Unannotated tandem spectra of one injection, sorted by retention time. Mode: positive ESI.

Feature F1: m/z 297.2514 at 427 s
[
mz:183.144; rel:100
mz:153.133; rel:70
mz:95.088; rel:45
mz:135.121; rel:34
mz:169.164; rel:28
mz:93.072; rel:28
mz:109.105; rel:26
mz:107.089; rel:24
mz:81.073; rel:24
mz:121.105; rel:22
mz:251.245; rel:21
mz:83.088; rel:19
mz:79.057; rel:15
mz:97.068; rel:13
mz:83.052; rel:11
mz:184.148; rel:10
mz:69.072; rel:9
mz:67.057; rel:8
]

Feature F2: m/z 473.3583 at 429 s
[
mz:473.360; rel:100
mz:427.337; rel:3
mz:471.305; rel:2
mz:133.092; rel:2
mz:147.044; rel:2
mz:381.329; rel:2
mz:89.062; rel:2
mz:471.345; rel:1
mz:428.339; rel:1
mz:449.181; rel:1
mz:340.288; rel:1
mz:121.066; rel:1
mz:328.201; rel:1
mz:160.050; rel:1
mz:382.328; rel:1
mz:165.095; rel:1
mz:411.142; rel:1
mz:429.347; rel:1
]

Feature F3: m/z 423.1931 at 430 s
[
mz:423.194; rel:100
mz:420.296; rel:31
mz:301.152; rel:29
mz:421.299; rel:10
mz:371.224; rel:7
mz:302.155; rel:4
mz:180.996; rel:3
mz:353.219; rel:3
mz:153.001; rel:2
mz:85.105; rel:2
mz:163.080; rel:2
mz:163.057; rel:1
mz:119.090; rel:1
mz:205.024; rel:1
mz:243.111; rel:1
mz:85.031; rel:1
mz:89.064; rel:1
]

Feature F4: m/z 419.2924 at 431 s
[
mz:419.292; rel:100
mz:163.082; rel:8
mz:105.038; rel:6
mz:301.152; rel:4
mz:371.221; rel:2
mz:293.148; rel:2
mz:142.065; rel:1
mz:353.208; rel:1
mz:164.086; rel:1
mz:180.996; rel:1
mz:171.070; rel:1
mz:155.074; rel:1
mz:333.176; rel:1
mz:112.054; rel:1
mz:151.009; rel:1
mz:179.005; rel:1
mz:81.075; rel:1
mz:89.063; rel:1
]

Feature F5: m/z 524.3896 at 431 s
[
mz:184.080; rel:100
mz:104.111; rel:27
mz:524.389; rel:23
mz:521.327; rel:20
mz:522.331; rel:12
mz:133.091; rel:7
mz:185.084; rel:7
mz:341.317; rel:6
mz:125.004; rel:6
mz:506.378; rel:5
mz:258.122; rel:4
]

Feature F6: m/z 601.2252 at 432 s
[
mz:601.226; rel:100
mz:381.108; rel:21
mz:233.087; rel:17
mz:479.185; rel:9
mz:382.112; rel:4
mz:133.091; rel:4
mz:480.187; rel:3
mz:89.063; rel:2
mz:234.090; rel:2
mz:599.376; rel:2
mz:177.118; rel:2
mz:261.119; rel:2
mz:261.233; rel:1
mz:365.150; rel:1
mz:163.083; rel:1
mz:121.068; rel:1
mz:149.066; rel:1
]

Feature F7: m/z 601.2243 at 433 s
[
mz:601.225; rel:100
mz:381.108; rel:22
mz:233.087; rel:19
mz:479.184; rel:11
mz:382.111; rel:4
mz:480.186; rel:3
mz:133.091; rel:3
mz:599.376; rel:2
mz:234.088; rel:2
mz:89.064; rel:2
mz:365.151; rel:1
mz:177.118; rel:1
mz:261.120; rel:1
mz:149.063; rel:1
mz:163.080; rel:1
]

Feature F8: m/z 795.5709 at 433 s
[
mz:795.570; rel:100
mz:793.559; rel:2
mz:133.090; rel:1
mz:89.063; rel:1
mz:793.502; rel:1
mz:792.617; rel:1
]

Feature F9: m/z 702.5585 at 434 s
[
mz:133.090; rel:100
mz:177.119; rel:58
mz:702.560; rel:47
mz:89.063; rel:37
mz:685.533; rel:29
mz:503.325; rel:16
mz:365.147; rel:15
mz:221.147; rel:15
mz:85.104; rel:11
mz:686.539; rel:10
mz:315.300; rel:9
mz:113.137; rel:8
mz:265.172; rel:8
mz:184.081; rel:7
mz:134.095; rel:7
mz:125.137; rel:6
mz:227.245; rel:6
mz:178.122; rel:6
]

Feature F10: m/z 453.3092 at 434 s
[
mz:453.309; rel:100
mz:450.301; rel:60
mz:450.802; rel:55
mz:451.302; rel:18
mz:133.091; rel:13
mz:89.063; rel:12
mz:251.085; rel:9
mz:251.066; rel:8
mz:277.107; rel:8
mz:102.072; rel:7
mz:428.283; rel:6
mz:207.060; rel:6
mz:133.069; rel:5
mz:177.119; rel:5
mz:147.044; rel:5
mz:428.786; rel:5
mz:149.066; rel:4
mz:109.105; rel:4
]

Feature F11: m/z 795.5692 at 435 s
[
mz:795.569; rel:100
mz:793.553; rel:1
mz:133.091; rel:1
mz:264.279; rel:1
mz:177.119; rel:1
]

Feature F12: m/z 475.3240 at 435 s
[
mz:473.359; rel:100
mz:475.321; rel:83
mz:472.315; rel:39
mz:472.814; rel:22
mz:133.090; rel:10
mz:449.180; rel:9
mz:89.062; rel:9
mz:431.168; rel:4
mz:411.145; rel:4
]

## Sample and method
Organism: Homo sapiens
Mass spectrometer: maXis
Preparation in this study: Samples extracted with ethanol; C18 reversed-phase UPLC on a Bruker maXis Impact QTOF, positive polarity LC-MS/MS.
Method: C18 RP-UPLC maXis Impact positive mode
Clinical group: healthy late preterm infant
Material: feces
Keywords: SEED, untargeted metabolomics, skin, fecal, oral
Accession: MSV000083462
